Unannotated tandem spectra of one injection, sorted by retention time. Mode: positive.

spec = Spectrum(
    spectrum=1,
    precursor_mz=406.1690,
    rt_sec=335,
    productMz=np.array([79.056, 109.073, 111.083, 114.093, 144.113, 149.018, 157.053, 174.071, 193.120, 203.015, 207.066, 210.188, 213.202, 215.052, 215.063, 244.051, 247.066, 265.106, 265.188, 279.175, 281.177, 306.093, 307.140, 321.197, 340.156, 349.200, 388.210, 406.173]),
    abundance=np.array([53, 43, 49, 96, 65, 41, 62, 49, 41, 98, 95, 63, 44, 83, 58, 47, 58, 51, 51, 46, 50, 67, 65, 44, 56, 64, 57, 100])
)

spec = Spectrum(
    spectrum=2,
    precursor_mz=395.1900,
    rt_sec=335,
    productMz=np.array([89.060, 112.116, 120.939, 129.020, 134.107, 144.082, 166.099, 173.094, 207.070, 217.103, 233.067, 254.127, 260.209, 261.123, 275.093, 276.140, 298.152, 305.127, 305.140, 305.156, 313.102, 314.148, 324.159, 329.179, 347.169, 359.201, 373.186, 373.208]),
    abundance=np.array([34, 94, 28, 30, 29, 28, 34, 28, 78, 42, 31, 49, 84, 36, 47, 69, 49, 29, 30, 51, 28, 51, 29, 34, 51, 32, 33, 100])
)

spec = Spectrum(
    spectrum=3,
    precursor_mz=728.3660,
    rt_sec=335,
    productMz=np.array([163.096, 177.123, 187.065, 233.121, 243.147, 266.119, 342.170, 377.246, 410.298, 415.242, 419.248, 424.062, 444.154, 460.266, 490.667, 491.725, 526.195, 563.268, 575.504, 585.160, 596.261, 596.721, 635.290, 652.280, 666.226, 705.841, 711.813, 719.341]),
    abundance=np.array([58, 38, 43, 38, 57, 70, 36, 62, 55, 36, 45, 51, 38, 38, 36, 91, 41, 74, 55, 82, 45, 47, 50, 47, 53, 39, 66, 100])
)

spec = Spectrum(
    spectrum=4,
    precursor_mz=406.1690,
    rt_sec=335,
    productMz=np.array([112.111, 112.119, 114.092, 125.003, 138.128, 182.056, 207.124, 210.183, 219.112, 233.153, 235.092, 265.110, 281.169, 283.249, 289.154, 291.221, 292.949, 306.089, 314.243, 316.146, 319.126, 324.121, 325.159, 327.186, 347.158, 371.220, 388.213, 406.171]),
    abundance=np.array([50, 38, 100, 64, 35, 32, 26, 35, 30, 30, 26, 33, 30, 40, 51, 32, 43, 35, 28, 40, 31, 28, 30, 29, 30, 35, 31, 28])
)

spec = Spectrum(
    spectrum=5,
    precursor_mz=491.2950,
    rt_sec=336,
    productMz=np.array([121.071, 149.030, 159.068, 193.124, 207.065, 217.119, 229.060, 230.127, 252.116, 265.105, 265.115, 266.106, 271.153, 341.965, 371.095, 410.264, 425.285, 445.314, 446.320, 446.334, 463.326, 463.348, 464.317, 465.315, 473.234, 474.290]),
    abundance=np.array([5, 4, 4, 4, 11, 5, 8, 5, 6, 6, 6, 4, 5, 6, 5, 8, 7, 100, 24, 9, 30, 7, 64, 21, 6, 6])
)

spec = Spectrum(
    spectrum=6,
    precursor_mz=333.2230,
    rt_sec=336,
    productMz=np.array([98.106, 110.069, 123.094, 127.075, 128.894, 134.112, 149.023, 151.086, 151.093, 163.073, 167.085, 169.091, 169.100, 169.112, 177.059, 182.156, 188.107, 209.166, 233.165, 234.152, 234.164, 236.171, 251.175, 252.179, 252.202, 252.218, 308.269, 315.222]),
    abundance=np.array([6, 8, 7, 10, 6, 6, 9, 91, 23, 6, 7, 16, 40, 9, 7, 13, 6, 9, 23, 10, 11, 6, 100, 25, 6, 9, 5, 6])
)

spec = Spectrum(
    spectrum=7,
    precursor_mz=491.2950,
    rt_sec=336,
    productMz=np.array([207.069, 209.162, 210.099, 264.187, 265.104, 265.117, 266.112, 336.268, 410.141, 428.238, 445.273, 445.317, 446.311, 446.328, 447.336, 463.317, 463.341, 464.313, 465.318, 473.233, 474.269]),
    abundance=np.array([28, 5, 5, 4, 18, 6, 6, 4, 4, 6, 5, 100, 13, 11, 5, 22, 18, 64, 6, 6, 4])
)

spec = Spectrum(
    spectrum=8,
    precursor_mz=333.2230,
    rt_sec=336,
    productMz=np.array([85.059, 99.007, 100.120, 111.044, 140.082, 141.129, 151.085, 151.093, 152.141, 153.144, 169.097, 170.156, 182.151, 188.110, 198.147, 198.156, 199.185, 205.936, 220.134, 228.180, 233.076, 233.167, 233.178, 251.103, 251.175, 261.097, 305.094, 315.252]),
    abundance=np.array([8, 6, 5, 11, 5, 6, 56, 24, 6, 10, 36, 9, 5, 6, 7, 6, 5, 7, 5, 6, 5, 15, 6, 7, 100, 6, 5, 8])
)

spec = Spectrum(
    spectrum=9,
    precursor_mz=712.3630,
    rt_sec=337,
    productMz=np.array([89.059, 132.091, 133.084, 133.092, 149.023, 149.033, 177.109, 177.118, 193.043, 193.053, 221.139, 229.066, 265.116, 265.172, 281.104, 323.128, 327.207, 369.153, 403.104, 413.191, 545.266, 547.332, 548.341, 620.291, 677.335, 677.358, 678.338, 712.368]),
    abundance=np.array([20, 10, 100, 55, 23, 36, 36, 36, 9, 10, 34, 20, 15, 11, 22, 11, 12, 21, 10, 15, 13, 56, 13, 11, 35, 14, 13, 61])
)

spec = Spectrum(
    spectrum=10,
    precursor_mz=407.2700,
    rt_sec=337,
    productMz=np.array([114.095, 114.102, 122.060, 123.045, 136.116, 148.125, 151.038, 169.110, 180.131, 201.101, 207.060, 207.071, 210.193, 210.997, 215.058, 230.051, 239.099, 246.119, 270.163, 277.115, 279.112, 308.225, 323.082, 325.230, 345.215, 380.119, 389.199, 407.265]),
    abundance=np.array([53, 19, 18, 20, 21, 24, 18, 27, 17, 27, 25, 19, 24, 19, 26, 18, 23, 18, 18, 21, 18, 17, 23, 47, 30, 21, 26, 100])
)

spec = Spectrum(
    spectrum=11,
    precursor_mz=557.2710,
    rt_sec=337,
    productMz=np.array([109.034, 133.089, 143.103, 179.079, 181.058, 193.050, 207.065, 208.073, 209.092, 215.098, 219.082, 229.045, 265.105, 389.092, 392.710, 418.123, 425.738, 433.220, 442.090, 453.303, 475.166, 482.180, 497.301, 511.307, 516.107, 531.698, 539.283, 540.200]),
    abundance=np.array([22, 41, 31, 41, 34, 22, 47, 35, 23, 22, 35, 34, 100, 33, 45, 38, 30, 27, 30, 22, 47, 45, 30, 33, 34, 27, 44, 35])
)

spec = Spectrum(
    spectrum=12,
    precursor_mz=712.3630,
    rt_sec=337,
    productMz=np.array([87.045, 89.056, 89.061, 131.072, 133.083, 133.089, 133.096, 134.088, 177.113, 193.048, 221.139, 237.072, 281.098, 281.120, 308.133, 325.140, 457.200, 503.304, 504.320, 547.332, 548.342, 677.325, 677.343, 678.347, 690.302, 695.351, 696.371, 712.367]),
    abundance=np.array([15, 11, 40, 24, 71, 66, 35, 12, 73, 11, 27, 13, 26, 9, 9, 10, 16, 15, 11, 100, 19, 19, 43, 19, 10, 9, 10, 52])
)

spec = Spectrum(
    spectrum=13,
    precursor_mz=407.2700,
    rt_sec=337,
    productMz=np.array([90.981, 114.092, 158.123, 159.081, 162.132, 164.119, 171.035, 196.170, 201.111, 210.187, 211.002, 215.059, 218.152, 220.183, 228.084, 231.063, 237.047, 263.089, 269.050, 277.245, 326.135, 326.147, 341.133, 356.258, 389.193, 389.283, 390.280, 397.332]),
    abundance=np.array([29, 100, 34, 31, 23, 22, 32, 24, 22, 70, 33, 22, 25, 45, 26, 26, 28, 43, 34, 21, 29, 71, 63, 22, 28, 22, 28, 26])
)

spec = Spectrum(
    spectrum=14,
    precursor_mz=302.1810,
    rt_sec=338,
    productMz=np.array([94.066, 105.069, 119.089, 147.115, 164.142, 169.128, 174.125, 175.112, 177.093, 177.101, 189.127, 192.133, 192.143, 192.154, 202.124, 203.118, 204.136, 220.134, 220.145, 230.076, 256.206, 274.212, 274.224, 275.220, 284.196, 284.208, 285.162, 285.198]),
    abundance=np.array([18, 19, 21, 41, 18, 16, 44, 100, 16, 14, 17, 35, 36, 14, 28, 17, 17, 90, 21, 18, 17, 99, 65, 39, 26, 31, 22, 18])
)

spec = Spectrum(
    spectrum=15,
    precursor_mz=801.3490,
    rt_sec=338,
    productMz=np.array([146.057, 179.106, 186.118, 243.123, 265.125, 301.137, 383.017, 396.092, 403.121, 411.199, 425.089, 456.141, 479.164, 493.188, 501.133, 502.148, 506.318, 509.049, 523.149, 546.168, 589.295, 628.991, 646.181, 653.318, 653.349, 653.668, 685.284, 801.352]),
    abundance=np.array([1, 1, 1, 1, 1, 1, 1, 1, 1, 1, 1, 1, 1, 1, 1, 1, 1, 1, 1, 2, 1, 2, 1, 1, 2, 1, 3, 100])
)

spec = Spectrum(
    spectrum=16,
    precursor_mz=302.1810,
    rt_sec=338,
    productMz=np.array([109.066, 111.045, 119.080, 136.082, 136.119, 138.135, 139.090, 146.037, 147.119, 149.100, 159.120, 163.111, 174.126, 175.014, 175.108, 189.116, 192.134, 193.141, 193.151, 220.131, 220.955, 256.203, 257.200, 274.215, 274.229, 275.217, 284.197, 284.213]),
    abundance=np.array([21, 25, 22, 20, 25, 21, 19, 19, 100, 17, 17, 25, 31, 28, 63, 22, 57, 29, 16, 100, 25, 22, 17, 97, 25, 37, 35, 32])
)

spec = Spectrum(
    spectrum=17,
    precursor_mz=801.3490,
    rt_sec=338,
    productMz=np.array([115.961, 209.080, 241.154, 256.182, 331.072, 363.028, 363.044, 377.219, 399.200, 414.125, 467.206, 478.034, 515.267, 520.110, 541.212, 570.688, 571.197, 579.257, 581.325, 585.244, 616.137, 623.585, 659.210, 687.217, 694.127, 783.366, 793.908, 801.353]),
    abundance=np.array([1, 1, 1, 2, 2, 1, 1, 1, 2, 2, 1, 1, 1, 1, 2, 6, 1, 1, 1, 1, 1, 2, 1, 2, 1, 1, 1, 100])
)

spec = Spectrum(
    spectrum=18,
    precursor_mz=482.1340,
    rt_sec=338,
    productMz=np.array([100.117, 121.032, 127.075, 149.022, 149.030, 157.074, 178.167, 181.128, 189.060, 207.067, 209.074, 210.081, 222.083, 265.098, 265.113, 266.108, 266.119, 267.116, 268.117, 268.129, 276.085, 300.058, 349.044, 365.199, 366.058, 420.337, 423.134, 464.245]),
    abundance=np.array([31, 25, 27, 56, 25, 35, 35, 34, 33, 38, 26, 34, 33, 35, 70, 96, 71, 87, 100, 27, 24, 32, 26, 37, 24, 30, 48, 37])
)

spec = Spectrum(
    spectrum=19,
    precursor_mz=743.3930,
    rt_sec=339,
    productMz=np.array([192.169, 420.263, 429.149, 438.308, 475.098, 496.109, 498.286, 508.187, 524.561, 536.224, 575.312, 603.820, 667.245, 702.131, 726.316, 726.339, 739.902, 743.401]),
    abundance=np.array([1, 1, 1, 1, 1, 1, 1, 1, 1, 1, 1, 1, 1, 1, 1, 1, 1, 100])
)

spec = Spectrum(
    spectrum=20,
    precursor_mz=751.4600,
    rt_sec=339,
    productMz=np.array([87.050, 99.046, 99.083, 117.057, 133.083, 133.091, 177.113, 178.118, 193.055, 219.122, 231.167, 232.163, 261.173, 311.087, 327.201, 432.117, 436.185, 476.411, 493.199, 550.548, 569.183, 577.056, 604.713, 647.038, 711.129, 721.611, 735.443, 751.465]),
    abundance=np.array([43, 54, 20, 25, 95, 99, 100, 41, 36, 25, 47, 26, 23, 25, 24, 29, 26, 30, 19, 22, 21, 33, 22, 21, 28, 20, 22, 83])
)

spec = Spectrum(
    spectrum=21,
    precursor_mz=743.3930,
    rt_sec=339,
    productMz=np.array([89.058, 130.889, 187.121, 269.049, 326.273, 360.106, 367.025, 371.401, 398.253, 419.075, 462.166, 466.274, 472.254, 495.410, 517.267, 552.247, 613.450, 614.494, 622.492, 627.222, 639.459, 647.721, 650.362, 698.644, 727.407, 735.880, 739.347, 743.401]),
    abundance=np.array([1, 1, 1, 1, 1, 1, 1, 1, 1, 1, 1, 1, 1, 1, 1, 1, 1, 1, 1, 1, 1, 1, 1, 1, 1, 1, 1, 100])
)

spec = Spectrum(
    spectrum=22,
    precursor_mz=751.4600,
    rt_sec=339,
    productMz=np.array([89.059, 112.117, 133.085, 134.101, 143.033, 145.086, 149.024, 177.111, 193.054, 207.075, 221.132, 231.156, 239.153, 293.108, 299.121, 332.154, 345.136, 349.228, 441.049, 444.982, 538.281, 568.267, 631.485, 672.270, 681.322, 721.898, 734.151, 735.434]),
    abundance=np.array([33, 16, 100, 20, 15, 13, 13, 72, 19, 32, 22, 36, 17, 14, 17, 13, 14, 16, 26, 14, 14, 14, 16, 13, 15, 26, 18, 27])
)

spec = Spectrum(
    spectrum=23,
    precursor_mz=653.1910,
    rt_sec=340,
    productMz=np.array([131.069, 152.061, 179.027, 193.062, 207.067, 229.061, 247.105, 298.107, 343.195, 403.034, 411.132, 415.284, 419.065, 421.106, 432.801, 444.332, 461.143, 461.161, 479.141, 479.161, 497.857, 549.170, 567.665, 577.325, 586.948, 607.304, 619.595, 631.456]),
    abundance=np.array([17, 27, 18, 19, 28, 28, 21, 18, 23, 24, 19, 17, 17, 100, 35, 34, 66, 19, 30, 17, 19, 26, 29, 17, 19, 22, 21, 30])
)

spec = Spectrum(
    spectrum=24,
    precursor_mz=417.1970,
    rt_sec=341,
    productMz=np.array([89.059, 111.123, 121.035, 131.008, 133.085, 133.092, 149.023, 149.030, 157.050, 171.073, 207.061, 212.164, 238.137, 239.119, 247.054, 249.128, 265.120, 294.061, 305.165, 318.103, 318.203, 349.191, 357.070, 359.205, 373.215, 393.214, 399.201, 399.217]),
    abundance=np.array([19, 29, 19, 26, 23, 27, 35, 44, 21, 28, 29, 21, 21, 19, 19, 27, 26, 24, 23, 19, 29, 36, 29, 100, 19, 59, 23, 23])
)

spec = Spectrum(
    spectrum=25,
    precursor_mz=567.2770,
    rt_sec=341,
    productMz=np.array([106.064, 112.113, 114.093, 207.066, 208.068, 215.055, 229.052, 265.109, 287.825, 341.165, 344.106, 388.144, 399.197, 408.140, 409.117, 423.500, 428.320, 447.208, 451.211, 454.328, 463.146, 479.267, 502.914, 530.321, 535.789, 538.293, 538.315, 547.163]),
    abundance=np.array([32, 59, 23, 57, 25, 32, 32, 29, 33, 23, 26, 52, 32, 25, 29, 24, 34, 25, 55, 40, 28, 24, 100, 36, 26, 71, 57, 45])
)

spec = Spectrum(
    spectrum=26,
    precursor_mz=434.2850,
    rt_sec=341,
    productMz=np.array([112.116, 145.065, 149.021, 162.056, 163.001, 207.067, 213.058, 213.094, 215.132, 219.130, 229.052, 243.078, 246.153, 254.211, 254.223, 255.217, 255.229, 315.068, 322.254, 337.174, 340.270, 374.165, 391.084, 391.200, 391.226, 416.234, 417.223, 417.268]),
    abundance=np.array([17, 16, 31, 13, 13, 35, 15, 12, 13, 14, 32, 14, 17, 100, 23, 13, 21, 20, 14, 12, 18, 13, 13, 13, 17, 12, 17, 15])
)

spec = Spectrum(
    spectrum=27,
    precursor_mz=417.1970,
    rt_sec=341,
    productMz=np.array([59.054, 89.057, 89.066, 125.060, 144.081, 181.077, 204.083, 256.083, 256.148, 261.135, 264.108, 265.109, 276.135, 277.106, 287.088, 289.229, 300.172, 308.749, 317.035, 348.176, 348.219, 359.195, 371.206, 393.194, 393.214, 399.190, 399.219, 400.214]),
    abundance=np.array([26, 24, 40, 33, 28, 27, 23, 33, 36, 39, 29, 29, 22, 23, 43, 24, 46, 26, 25, 23, 23, 49, 65, 24, 45, 100, 37, 25])
)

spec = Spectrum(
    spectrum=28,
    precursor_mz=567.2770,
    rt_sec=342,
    productMz=np.array([98.105, 135.070, 147.083, 164.042, 187.009, 190.107, 202.100, 207.070, 250.110, 265.111, 270.179, 278.152, 341.251, 409.106, 416.214, 425.226, 429.100, 437.255, 452.671, 459.310, 471.175, 493.167, 509.291, 533.169, 538.287, 538.302, 549.152, 557.934]),
    abundance=np.array([100, 31, 53, 39, 57, 69, 33, 48, 71, 59, 30, 31, 59, 47, 34, 31, 37, 31, 46, 92, 46, 48, 34, 37, 80, 31, 33, 31])
)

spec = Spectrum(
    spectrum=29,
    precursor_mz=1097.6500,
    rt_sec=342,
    productMz=np.array([269.122, 468.322, 516.314, 527.132, 606.355, 607.277, 617.147, 628.123, 641.253, 651.236, 685.994, 686.051, 748.833, 767.298, 774.356, 780.174, 809.994, 832.723, 842.542, 863.320, 900.285, 946.539, 967.966, 999.394, 1026.679, 1081.177, 1092.169, 1097.639]),
    abundance=np.array([2, 2, 1, 2, 3, 2, 2, 2, 2, 2, 5, 1, 2, 2, 2, 1, 2, 2, 2, 2, 2, 2, 2, 2, 5, 2, 2, 100])
)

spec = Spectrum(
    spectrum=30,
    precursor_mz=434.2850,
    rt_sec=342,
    productMz=np.array([100.078, 114.087, 114.093, 123.087, 126.134, 131.093, 148.128, 149.025, 180.112, 207.064, 207.077, 219.102, 219.118, 224.137, 227.078, 246.140, 254.214, 255.215, 259.158, 287.146, 298.202, 300.244, 309.254, 338.149, 407.241, 416.208, 422.333, 434.291]),
    abundance=np.array([15, 27, 20, 21, 25, 22, 26, 100, 15, 24, 36, 14, 19, 15, 17, 13, 83, 17, 18, 14, 13, 15, 14, 18, 13, 18, 14, 24])
)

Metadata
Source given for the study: cover crops
Preparation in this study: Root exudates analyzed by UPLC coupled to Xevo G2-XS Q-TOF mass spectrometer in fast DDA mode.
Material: root exudate
Study: CoverCrop RootExudates LCMS/MS DDA
